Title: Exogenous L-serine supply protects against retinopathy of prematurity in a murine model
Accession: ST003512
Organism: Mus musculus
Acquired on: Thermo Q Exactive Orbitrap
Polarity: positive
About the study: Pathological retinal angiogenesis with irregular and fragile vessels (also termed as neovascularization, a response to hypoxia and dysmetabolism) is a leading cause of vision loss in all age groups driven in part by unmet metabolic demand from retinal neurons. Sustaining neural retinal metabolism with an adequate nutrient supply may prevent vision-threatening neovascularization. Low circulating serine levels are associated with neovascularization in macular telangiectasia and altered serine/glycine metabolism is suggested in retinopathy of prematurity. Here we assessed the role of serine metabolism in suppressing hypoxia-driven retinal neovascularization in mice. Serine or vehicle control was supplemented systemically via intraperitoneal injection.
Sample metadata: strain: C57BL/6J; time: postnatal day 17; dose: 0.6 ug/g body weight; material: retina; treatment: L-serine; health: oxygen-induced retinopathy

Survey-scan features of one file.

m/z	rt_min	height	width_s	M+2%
190.976	11.18	2.4e4	9	-
88.076	11.20	1.0e5	20	-
95.061	11.20	3.6e4	32	-
88.051	11.20	2.5e4	26	-
134.081	11.23	1.5e5	11	-
160.107	11.23	9.4e4	11	-
233.106	11.23	6.9e4	10	-
202.070	11.23	6.6e4	9	-
90.055	11.23	4.9e4	13	-
113.000	11.23	4.7e4	12	-
156.065	11.23	3.8e4	9	-
267.136	11.23	3.3e4	8	-
145.013	11.23	3.2e4	48	-
223.104	11.23	2.3e4	7	-
295.095	11.25	8.3e4	8	-
284.052	11.25	2.8e4	7	-
163.977	11.27	5.4e4	13	-
144.101	11.27	3.5e4	11	-
83.061	11.29	1.7e5	13	-
103.955	11.29	9.5e4	41	-
523.046	11.29	8.4e4	23	-
634.592	11.29	7.8e4	11	-
100.645	11.29	5.0e4	15	-
813.599	11.29	5.0e4	19	-
759.606	11.29	4.8e4	9	-
626.579	11.29	4.6e4	10	-
100.039	11.29	3.2e4	7	-
286.139	11.29	2.8e4	6	-
252.035	11.32	1.7e5	11	-
84.058	11.32	1.3e5	5	-
688.586	11.32	1.2e5	11	-
80.964	11.32	9.5e4	20	-
697.100	11.32	8.8e4	12	-
768.120	11.32	8.5e4	11	-
563.571	11.32	6.1e4	9	-
814.600	11.32	5.3e4	16	-
126.004	11.32	5.3e4	20	-
155.081	11.32	4.9e4	10	-
489.710	11.32	3.5e4	12	-
69.866	11.32	2.5e4	8	-
108.032	11.32	2.2e4	24	-
250.963	11.35	1.1e5	16	-
398.032	11.35	1.0e5	20	-
131.046	11.35	9.0e4	15	-
78.358	11.35	8.4e4	15	-
125.634	11.35	7.5e4	15	-
69.893	11.35	6.8e4	16	-
126.411	11.35	6.8e4	19	-
413.997	11.35	6.6e4	20	-
133.996	11.35	6.5e4	19	-
185.164	11.35	5.4e4	30	-
100.645	11.35	5.3e4	7	-
157.260	11.35	5.1e4	19	-
187.151	11.35	4.9e4	17	-
226.453	11.35	4.5e4	22	-
84.673	11.35	4.4e4	6	-
78.327	11.35	4.2e4	20	-
526.102	11.35	3.8e4	9	-
548.065	11.35	3.3e4	12	-
107.991	11.35	3.1e4	20	-
87.944	11.35	3.0e4	14	-
84.512	11.35	2.5e4	9	-
419.314	11.35	2.4e4	20	-
78.760	11.35	2.2e4	14	-
251.107	11.38	9.6e4	15	-
125.631	11.38	8.2e4	19	-
84.674	11.38	7.2e4	20	-
88.458	11.38	6.8e4	22	-
85.042	11.38	6.6e4	16	-
395.024	11.38	6.3e4	15	-
888.125	11.38	6.0e4	14	-
887.126	11.38	5.7e4	13	-
960.652	11.38	5.6e4	11	-
898.645	11.38	4.2e4	7	-
310.112	11.38	4.2e4	16	-
67.615	11.38	3.7e4	14	-
949.633	11.38	3.4e4	16	-
78.355	11.38	3.1e4	21	-
67.768	11.38	2.6e4	12	-
131.034	11.40	2.4e5	15	-
324.058	11.40	1.5e5	9	-
79.042	11.40	1.2e5	12	-
835.639	11.40	9.9e4	11	-
140.010	11.40	7.2e4	15	-
275.070	11.40	6.1e4	13	-
773.632	11.40	5.2e4	7	-
69.867	11.40	4.6e4	14	-
827.650	11.40	4.2e4	8	-
88.457	11.40	4.1e4	17	-
89.786	11.40	3.5e4	18	-
84.427	11.40	3.4e4	12	-
68.698	11.40	2.7e4	16	-
68.541	11.40	2.6e4	16	-
100.601	11.40	2.6e4	22	-
68.386	11.40	2.3e4	18	-
89.055	11.43	2.5e5	16	-
130.022	11.43	2.3e5	11	-
167.048	11.43	2.2e5	14	-
198.088	11.43	2.2e5	12	-
398.088	11.43	2.1e5	14	-
84.674	11.43	9.1e4	14	-
152.037	11.43	8.1e4	14	-
78.357	11.43	8.0e4	15	-
127.991	11.43	7.8e4	18	-
171.076	11.43	7.1e4	9	-
574.732	11.43	6.5e4	12	-
630.070	11.43	5.6e4	11	-
115.537	11.43	5.6e4	17	-
503.070	11.43	5.3e4	10	-
393.076	11.43	4.3e4	15	-
78.360	11.43	3.7e4	12	-
79.925	11.43	3.7e4	16	-
95.160	11.43	2.9e4	20	-
82.540	11.43	2.5e4	12	-
84.059	11.45	2.6e5	10	-
130.077	11.45	2.5e5	10	-
112.051	11.45	2.1e5	14	-
298.034	11.45	1.7e5	15	-
650.112	11.45	1.6e5	14	-
80.050	11.45	1.4e5	16	-
249.107	11.45	1.1e5	14	-
252.143	11.45	8.5e4	56	-
251.109	11.45	8.4e4	12	-
274.077	11.45	8.2e4	14	-
128.044	11.45	8.0e4	24	-
126.413	11.45	6.9e4	20	-
69.893	11.45	6.9e4	16	-
762.112	11.45	6.4e4	12	-
510.091	11.45	6.4e4	14	-
615.153	11.45	6.2e4	9	-
761.113	11.45	5.8e4	8	-
255.027	11.45	3.6e4	17	-
292.101	11.45	3.2e4	7	-
83.371	11.45	2.6e4	10	-
328.113	11.48	1.7e5	9	-
131.081	11.48	1.1e5	10	-
128.070	11.48	6.2e4	14	-
511.083	11.48	6.0e4	15	-
134.017	11.48	5.6e4	10	-
827.631	11.48	5.0e4	7	-
153.070	11.48	4.6e4	12	-
505.056	11.48	4.2e4	15	-
78.326	11.48	4.0e4	19	-
82.130	11.48	3.6e4	19	-
92.659	11.48	3.1e4	19	-
174.076	11.50	1.2e5	9	-
102.036	11.50	7.4e4	15	-
145.097	11.50	5.1e4	11	-
78.356	11.50	4.5e4	17	-
330.009	11.50	3.3e4	25	-
89.043	11.50	3.2e4	10	-
634.102	11.52	2.1e5	11	27
120.042	11.52	1.0e5	7	-
884.131	11.52	7.1e4	8	-
134.016	11.52	5.8e4	10	-
196.071	11.52	5.3e4	9	-
147.983	11.52	4.7e4	13	-
745.137	11.52	4.5e4	9	-
173.091	11.52	4.5e4	12	-
195.122	11.52	3.3e4	8	-
74.049	11.52	3.1e4	8	-
91.054	11.52	2.8e4	6	-
69.919	11.52	2.7e4	17	-
169.072	11.52	2.3e4	10	-
139.055	11.54	2.1e5	15	-
495.108	11.54	1.4e5	8	-
759.116	11.54	1.3e5	12	-
92.047	11.54	4.2e4	10	-
246.021	11.54	3.7e4	5	-
337.056	11.54	3.3e4	6	-
141.138	11.54	3.1e4	14	-
273.017	11.54	3.0e4	23	-
356.040	11.54	2.6e4	10	-
107.066	11.56	2.5e5	10	-
245.079	11.56	2.1e5	12	-
275.051	11.56	6.5e4	9	-
620.122	11.56	5.9e4	10	-
130.023	11.56	5.8e4	7	-
290.019	11.56	5.3e4	10	-
157.060	11.56	4.2e4	10	-
102.074	11.56	4.2e4	18	-
250.965	11.56	4.1e4	5	-
127.992	11.56	4.0e4	8	-
102.037	11.56	2.9e4	7	-
423.077	11.56	2.3e4	5	-
233.112	11.58	1.3e5	8	-
198.123	11.58	5.3e4	38	-
345.139	11.58	5.0e4	6	-
587.086	11.58	4.3e4	8	-
190.060	11.58	2.8e4	10	-
213.039	11.58	2.4e4	5	-
194.032	11.58	2.3e4	7	-
530.023	11.61	1.6e5	10	-
229.117	11.61	1.3e5	66	-
584.087	11.61	1.2e5	9	-
474.067	11.61	4.2e4	8	-
146.027	11.61	4.0e4	10	-
171.089	11.61	3.9e4	9	-
215.069	11.61	2.9e4	8	-
90.040	11.61	2.8e4	5	-
